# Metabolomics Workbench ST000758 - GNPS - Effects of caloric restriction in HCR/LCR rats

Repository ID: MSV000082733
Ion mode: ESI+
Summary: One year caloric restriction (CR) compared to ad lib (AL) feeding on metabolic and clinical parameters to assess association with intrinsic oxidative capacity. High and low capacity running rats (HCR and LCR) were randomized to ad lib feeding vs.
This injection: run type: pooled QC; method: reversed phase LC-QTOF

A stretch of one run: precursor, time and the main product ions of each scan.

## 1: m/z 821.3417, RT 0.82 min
407.138:134 437.190:36 453.167:999 821.345:130

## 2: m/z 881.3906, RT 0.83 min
437.195:40 453.166:154 467.181:999 881.386:137

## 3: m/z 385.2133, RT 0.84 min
98.975:36 105.074:30 133.065:715 145.102:39 157.100:36 188.125:30 199.067:71 199.111:31 233.117:44 251.127:457 325.182:332 350.314:68 367.189:138 385.218:999

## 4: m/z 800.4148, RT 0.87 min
119.085:97 135.079:28 281.138:62 313.122:97 369.182:551 386.209:276 397.199:24 415.211:999 432.238:294 453.166:68 454.168:74 800.413:235

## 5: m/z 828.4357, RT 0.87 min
119.085:175 247.133:23 263.127:141 397.201:911 414.228:999 415.212:230 432.236:102 443.256:23 449.150:29 453.181:30 454.176:21 460.270:59 828.435:237

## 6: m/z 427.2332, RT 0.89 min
59.063:283 119.090:51 177.118:12 283.173:60 284.180:75 324.321:24 349.184:25 356.273:25 365.204:43 409.328:27 410.283:9 410.316:178 410.341:63 427.235:999

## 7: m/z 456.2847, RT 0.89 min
59.064:70 60.068:20 88.113:396 119.083:19 156.136:26 230.246:26 285.229:22 360.194:17 375.328:34 402.960:26 403.293:79 421.265:49 421.330:27 456.283:999

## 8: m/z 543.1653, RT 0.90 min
184.074:68 185.073:21 437.180:18 469.115:12 470.118:73 483.167:37 487.104:466 526.187:136 543.169:999

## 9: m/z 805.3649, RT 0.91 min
391.178:169 391.218:40 407.136:22 407.178:37 415.225:20 421.216:66 437.193:999 453.174:26 743.387:28 805.373:404

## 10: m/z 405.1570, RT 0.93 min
105.071:79 133.065:64 134.070:95 175.014:163 227.048:101 253.134:131 293.031:242 331.117:61 332.130:61 345.214:52 349.094:990 370.268:65 388.196:452 405.162:999

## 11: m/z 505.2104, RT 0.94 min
105.070:38 119.085:40 337.024:390 344.186:34 365.167:53 367.187:26 393.087:999 393.127:27 407.134:37 417.153:38 423.143:52 449.150:878 488.247:61

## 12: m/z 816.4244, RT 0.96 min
119.086:160 133.066:130 251.127:430 261.111:145 263.126:142 281.140:93 385.200:317 402.227:242 415.208:999 432.237:392 438.185:78 439.248:396 457.255:389 474.284:447

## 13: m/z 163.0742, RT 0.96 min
51.027:47 77.040:627 91.055:26 102.970:22 105.034:999 105.061:45 117.068:45 163.077:775

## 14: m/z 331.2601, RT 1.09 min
91.055:716 92.058:406 105.071:45 131.085:51 147.119:41 149.023:999 150.026:591 205.084:264 206.090:330 272.204:67 296.235:44 313.254:120 314.147:944 331.263:702

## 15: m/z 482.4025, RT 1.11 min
124.999:40 177.111:30 184.072:999 281.046:42 283.176:166 299.255:24 355.066:21 362.073:21 422.218:35 464.312:49 465.241:55 465.265:42 465.381:30 482.409:212

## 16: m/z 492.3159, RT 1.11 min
104.108:47 124.999:26 184.073:288 251.049:73 307.095:61 307.113:98 363.174:371 419.231:182 474.303:50 475.159:25 475.236:132 475.296:367 477.768:25 492.309:999

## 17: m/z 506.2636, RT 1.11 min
104.108:101 124.997:18 184.072:346 251.151:17 315.261:19 447.185:143 471.221:53 488.279:12 489.207:48 506.260:999

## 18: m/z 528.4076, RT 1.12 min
88.112:14 89.062:54 133.085:51 177.108:19 177.114:13 229.224:24 273.247:16 371.229:129 415.221:10 419.195:15 423.326:15 469.231:48 511.381:284 528.407:999

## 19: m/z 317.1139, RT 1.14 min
71.085:25 93.068:33 136.928:40 196.918:27 214.956:129 236.240:60 246.229:140 254.260:31 256.962:165 264.239:148 274.980:57 282.253:335 300.261:389 317.115:999

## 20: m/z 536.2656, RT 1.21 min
105.069:115 133.066:43 279.122:90 281.048:82 337.021:170 393.083:399 399.177:81 413.166:61 449.148:307 478.199:33 518.331:26 519.235:999 520.320:26 536.267:356

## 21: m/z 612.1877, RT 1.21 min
223.052:51 271.206:53 279.111:109 335.176:137 483.033:29 539.100:178 565.161:31 595.154:999 612.187:439

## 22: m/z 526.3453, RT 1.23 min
86.099:18 104.109:23 181.030:19 287.255:22 327.202:40 337.272:121 343.269:16 343.296:19 385.271:154 423.251:14 467.274:260 508.279:35 509.299:16 526.340:999

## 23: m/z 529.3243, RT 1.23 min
59.064:157 133.088:112 436.773:25 469.182:26 529.326:999

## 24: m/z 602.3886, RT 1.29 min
104.108:29 184.074:112 526.329:46 544.337:999 602.388:105

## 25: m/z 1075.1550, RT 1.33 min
104.107:5 502.329:6 520.339:15 542.314:10 544.335:16 1039.669:9 1040.675:9 1061.653:16 1062.675:7 1063.663:30 1064.685:12 1071.648:6 1071.706:11 1075.156:999

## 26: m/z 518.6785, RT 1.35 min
88.114:215 104.105:117 119.087:188 146.986:417 184.072:999 313.268:913 413.198:233 438.381:240 459.239:895 459.259:368 500.304:769 501.256:577

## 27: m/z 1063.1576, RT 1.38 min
184.071:22 502.330:17 520.337:199 526.331:17 542.322:24 543.324:29 544.338:189 623.446:14 647.437:12 1039.662:21 1040.676:23 1060.253:11 1061.643:21 1063.156:999

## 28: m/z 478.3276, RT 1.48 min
88.111:20 100.109:14 181.022:14 184.072:26 263.234:40 306.286:40 337.275:531 417.239:36 419.249:94 425.337:244 437.175:59 443.343:22 460.285:143 478.324:999

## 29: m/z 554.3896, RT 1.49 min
184.072:475 478.328:44 496.338:999 554.391:118

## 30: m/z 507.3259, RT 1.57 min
86.098:29 104.107:144 184.073:147 240.097:29 313.272:69 342.190:30 459.246:232 462.281:75 478.329:234 480.292:72 490.229:39 496.338:732 498.315:38 507.324:999

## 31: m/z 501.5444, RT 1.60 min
86.095:46 104.107:263 127.004:83 184.071:295 184.083:133 185.077:200 186.077:588 187.081:134 188.078:50 315.274:44 398.240:196 442.274:999 442.296:100 483.345:270

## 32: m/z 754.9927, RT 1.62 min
104.108:97 184.073:86 459.248:253 478.330:150 496.341:809 518.317:988 642.296:20 754.990:999

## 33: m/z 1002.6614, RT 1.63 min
104.107:9 184.070:8 459.249:8 478.332:13 496.336:80 497.346:6 510.359:5 518.316:36 754.990:13 910.539:8 991.666:225 992.688:11 999.417:6 1002.655:999

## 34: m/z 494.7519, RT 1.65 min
86.099:204 88.111:183 104.108:665 125.001:100 183.037:99 184.072:999 256.093:78 311.250:86 435.175:255 449.195:86 459.330:157 464.268:158 476.301:213 478.323:249

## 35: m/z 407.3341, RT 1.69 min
89.060:282 133.089:350 195.122:27 207.031:194 208.021:28 223.059:86 226.054:174 239.147:999 282.051:194 295.203:33 317.133:524 330.248:140 372.318:37 390.116:114

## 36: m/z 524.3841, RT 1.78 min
86.097:47 104.107:221 105.110:93 124.999:57 184.073:999 185.075:432 186.077:336 341.295:51 447.280:32 504.346:30 506.349:679 522.681:45

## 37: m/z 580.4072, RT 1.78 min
104.107:28 184.073:109 504.344:63 522.355:999 580.406:127

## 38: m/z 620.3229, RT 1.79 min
104.108:52 162.947:19 184.073:248 321.208:35 445.196:29 457.197:27 457.214:17 475.216:29 501.222:36 504.274:113 522.353:39 560.301:154 585.339:20 620.322:999

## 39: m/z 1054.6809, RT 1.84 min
104.109:10 496.363:9 522.350:175 528.353:12 533.348:21 544.342:33 545.338:19 883.519:29 994.645:16 1043.671:24 1043.716:68 1054.688:999

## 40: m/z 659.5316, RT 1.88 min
89.060:164 133.086:294 134.090:70 177.111:184 178.115:65 221.139:58 319.194:894 337.204:246 379.214:62 459.279:626 460.282:999 599.432:849 642.483:184 657.395:45

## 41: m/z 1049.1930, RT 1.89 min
104.110:30 337.226:17 522.354:56 532.337:80 532.354:12 533.340:49 548.311:24 560.300:45 909.021:18 989.529:29 1018.137:29 1044.690:39 1044.726:10 1049.185:999

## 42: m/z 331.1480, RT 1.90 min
149.019:64 205.097:71 220.123:639 223.152:52 234.142:69 235.148:999 237.162:121 277.216:106 281.106:85 295.227:89 313.134:150 313.232:78 314.142:70 331.149:544

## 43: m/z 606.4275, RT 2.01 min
104.106:33 175.111:26 184.072:142 487.249:22 530.357:41 546.325:32 548.370:999 606.421:147

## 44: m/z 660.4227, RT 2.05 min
177.110:6 184.072:160 600.398:5 601.363:11 625.432:11 658.291:14 658.328:8 660.419:999

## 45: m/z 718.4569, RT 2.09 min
184.073:114 230.246:69 504.306:13 505.311:46 530.362:55 532.338:24 598.274:15 616.173:141 616.207:27 658.284:13 658.386:33 659.358:44 701.306:14 718.457:999

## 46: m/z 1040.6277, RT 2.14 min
492.345:21 508.375:109 509.378:152 510.355:999 533.278:34 534.283:30 1040.621:220

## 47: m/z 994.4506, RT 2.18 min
335.180:25 377.092:210 433.154:999 489.216:885 506.243:346 865.297:260 921.362:147 977.426:276 994.449:455

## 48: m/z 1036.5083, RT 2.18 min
119.086:41 263.129:21 397.202:67 411.180:34 531.275:999 547.273:36 548.301:468 1036.510:259

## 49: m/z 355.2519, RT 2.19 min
295.194:999 313.205:442 331.218:43

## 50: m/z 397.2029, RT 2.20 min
119.085:725 135.078:70 149.023:80 150.028:47 198.125:43 199.108:69 263.127:144 295.193:86 296.200:272 314.201:124 315.163:43 379.302:63 380.332:117 397.201:999

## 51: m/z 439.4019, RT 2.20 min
89.060:238 90.064:41 133.086:272 134.089:93 151.096:35 177.113:53 178.114:41 195.122:34 196.126:20 239.148:999 240.152:748 421.354:33 422.355:718

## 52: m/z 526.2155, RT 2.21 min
86.097:24 124.999:42 184.073:999 185.076:443 186.077:300 223.053:30 327.201:22 453.123:66 508.368:94 509.185:430 526.209:28

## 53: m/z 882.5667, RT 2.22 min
184.074:23 195.121:276 377.326:483 394.352:999 531.276:44 532.279:61 533.284:76 548.299:25 549.289:25 550.310:32 569.218:22 626.328:40 822.553:130 864.568:48

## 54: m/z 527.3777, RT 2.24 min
125.000:9 184.072:246 185.077:140 186.077:160 187.080:30 328.207:14 398.057:8 454.126:15 471.103:19 471.120:10 509.365:41 510.187:161 525.692:10 527.379:999

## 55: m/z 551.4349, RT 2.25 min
119.086:197 120.089:126 121.092:38 184.072:79 237.160:37 238.168:46 265.134:39 295.195:685 313.205:336 400.211:38 413.192:44 414.198:53 534.281:999 551.433:545

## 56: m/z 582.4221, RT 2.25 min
184.073:398 506.360:36 524.371:999 582.424:115

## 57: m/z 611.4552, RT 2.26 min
184.072:169 295.193:999 313.204:367 331.212:31 355.213:98 373.232:31 506.366:22 524.371:515 551.433:950 566.357:33 569.442:160 569.479:21 611.455:186

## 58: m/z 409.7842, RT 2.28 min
113.134:46 149.022:323 150.027:50 181.022:55 184.076:152 192.960:49 222.024:39 240.099:604 279.158:87 296.045:120 323.223:999 341.236:419 393.229:225 409.781:294

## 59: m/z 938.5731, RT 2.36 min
184.075:43 506.362:103 524.367:999 525.376:47 546.327:27 546.357:138 562.329:55 818.558:25 938.562:170

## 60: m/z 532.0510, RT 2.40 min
119.086:999 120.089:406 133.064:139 134.067:194 184.070:195 307.115:83 308.125:91 398.209:170 412.177:86 429.280:78 441.771:79 472.319:215 473.256:185 473.322:174

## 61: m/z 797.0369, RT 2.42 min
104.108:47 184.074:52 487.279:144 506.367:86 522.684:20 524.372:735 525.370:23 546.352:999 785.430:21 797.039:673

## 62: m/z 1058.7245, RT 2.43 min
506.361:19 524.370:129 525.373:9 538.387:12 546.349:51 797.041:9 1047.732:412 1048.747:25 1058.720:999

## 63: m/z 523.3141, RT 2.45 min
59.065:80 104.107:229 125.001:70 184.074:999 185.076:83 258.114:69 327.201:107 341.303:67 403.208:71 403.228:107 463.225:90 481.245:30 505.352:185 506.360:635

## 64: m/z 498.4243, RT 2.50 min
89.061:61 90.064:16 133.085:88 134.089:33 135.091:29 177.112:36 178.115:25 240.152:14 283.176:143 283.268:13 284.178:258 285.180:263 481.399:196 498.425:999

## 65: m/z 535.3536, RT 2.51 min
104.108:112 184.071:68 341.304:70 356.201:41 443.247:27 487.278:130 490.312:67 490.330:27 505.272:24 506.359:200 508.321:60 524.373:390 526.351:44 535.355:999

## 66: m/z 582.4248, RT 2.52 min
104.107:23 184.073:111 506.359:53 524.370:999 582.420:135

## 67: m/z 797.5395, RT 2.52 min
104.108:32 184.073:52 487.273:26 506.359:52 524.372:286 525.369:126 546.354:275 547.357:110 550.390:36 551.386:30 650.446:42 779.498:23 779.538:21 797.538:999

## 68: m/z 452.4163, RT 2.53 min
89.061:145 133.087:250 151.097:31 177.114:77 195.123:37 239.150:999 435.370:444

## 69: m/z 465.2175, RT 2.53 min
117.067:36 119.088:130 129.065:60 197.068:65 205.100:38 208.121:38 220.124:380 223.146:160 225.068:107 235.149:999 237.163:299 281.108:61 299.116:160 331.147:721

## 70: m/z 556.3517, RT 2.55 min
104.107:132 335.180:63 367.324:45 371.221:39 377.094:64 433.156:273 453.296:78 497.322:691 506.356:45 526.818:40 532.377:69 539.189:64 539.264:67 556.353:999

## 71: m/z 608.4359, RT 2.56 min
104.108:24 184.073:228 532.372:47 550.387:999

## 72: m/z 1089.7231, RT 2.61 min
239.148:194 240.154:29 435.369:234 436.369:87 452.393:864 452.420:69 453.399:690 524.367:999 538.392:26 637.320:69 654.328:28 659.292:109 888.565:57 889.562:33

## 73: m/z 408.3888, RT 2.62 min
89.062:154 133.087:192 149.023:23 151.097:42 177.113:54 195.124:999 391.344:573

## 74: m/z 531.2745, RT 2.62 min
119.087:484 133.066:101 135.083:15 235.150:31 243.102:22 261.114:15 263.129:79 279.122:11 307.120:51 397.202:98 411.181:73 531.275:999

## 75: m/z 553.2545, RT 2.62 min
104.110:54 105.112:20 125.001:16 184.073:207 185.077:45 186.080:12 370.341:20 419.185:23 496.333:12 535.391:105 551.646:15 553.253:999

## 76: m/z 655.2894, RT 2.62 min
337.025:37 338.028:21 393.087:41 394.090:34 470.121:28 525.179:77 526.183:137 581.242:182 582.245:361 636.265:23 637.305:165 638.306:999 639.323:26 639.961:27

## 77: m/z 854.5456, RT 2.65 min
184.074:127 637.304:58 654.332:26 708.485:10 735.269:46 736.281:20 753.281:11 778.495:9 794.303:37 800.527:10 810.562:9 818.529:74 836.542:242 854.548:999

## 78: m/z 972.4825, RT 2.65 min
525.180:35 581.241:201 637.303:999 638.310:85 654.329:383 655.333:23 972.478:194

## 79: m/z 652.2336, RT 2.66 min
184.074:302 185.087:22 496.348:39 579.219:67 581.262:35 581.273:21 635.288:999 637.297:48

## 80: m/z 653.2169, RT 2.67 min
184.073:138 525.186:79 538.396:40 580.261:28 581.221:149 581.241:294 635.293:174 636.246:43 636.291:881 637.302:999 637.344:29 638.318:29

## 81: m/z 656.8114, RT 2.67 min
338.027:24 394.090:22 395.092:21 526.183:56 527.185:102 581.242:22 582.243:112 583.247:437 584.250:27 637.304:59 638.308:33 639.309:999 640.314:79

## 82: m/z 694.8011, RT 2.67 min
59.063:99 337.021:36 525.178:144 579.531:114 581.243:603 582.231:50 637.306:999 654.342:89 656.276:210 658.274:57 659.296:68 665.275:81 686.287:469 694.803:922

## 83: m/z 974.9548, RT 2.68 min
581.241:137 582.244:87 583.245:65 637.303:999 638.306:524 639.309:396 640.314:189 641.318:57 654.332:183 655.333:113 656.341:96 657.342:42 659.284:552 974.955:662

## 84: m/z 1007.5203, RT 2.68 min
88.113:36 354.335:105 369.300:41 581.243:127 637.304:999 638.306:141 654.331:184 724.406:793 725.410:35 737.273:59 945.506:69 947.518:185 990.638:98 1007.515:207

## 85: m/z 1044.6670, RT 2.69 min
195.123:196 391.287:20 391.341:579 408.368:999 581.244:35 637.303:324 654.328:118 974.427:47 974.931:170 975.418:58 975.946:59 984.524:125 1014.448:46 1044.664:127

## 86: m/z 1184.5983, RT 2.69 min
119.086:25 397.200:51 411.180:24 531.273:999 548.301:108 637.302:97 654.335:32 1184.595:444

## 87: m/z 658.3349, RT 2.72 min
528.185:36 529.189:44 583.249:27 584.250:105 585.253:257 638.309:33 639.309:35 640.313:56 641.315:999 658.342:227

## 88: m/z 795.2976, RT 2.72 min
581.241:64 637.304:317 638.307:93 654.330:133 655.332:27 735.272:999 753.281:265 795.295:73

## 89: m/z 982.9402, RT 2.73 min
346.273:25 525.181:31 581.238:180 635.254:34 637.303:996 638.306:78 654.332:231 654.359:36 655.311:22 674.435:29 675.260:999 676.264:117 735.275:118 982.949:382

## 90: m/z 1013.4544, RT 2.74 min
376.319:126 377.320:93 581.242:52 637.306:266 638.307:77 654.337:55 659.285:136 736.410:124 893.262:137 911.257:48 974.425:178 974.928:999 975.441:130 1013.454:301

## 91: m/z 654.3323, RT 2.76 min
337.024:49 393.086:63 469.117:41 525.178:157 581.240:400 635.260:29 637.302:999 638.955:41 654.328:130
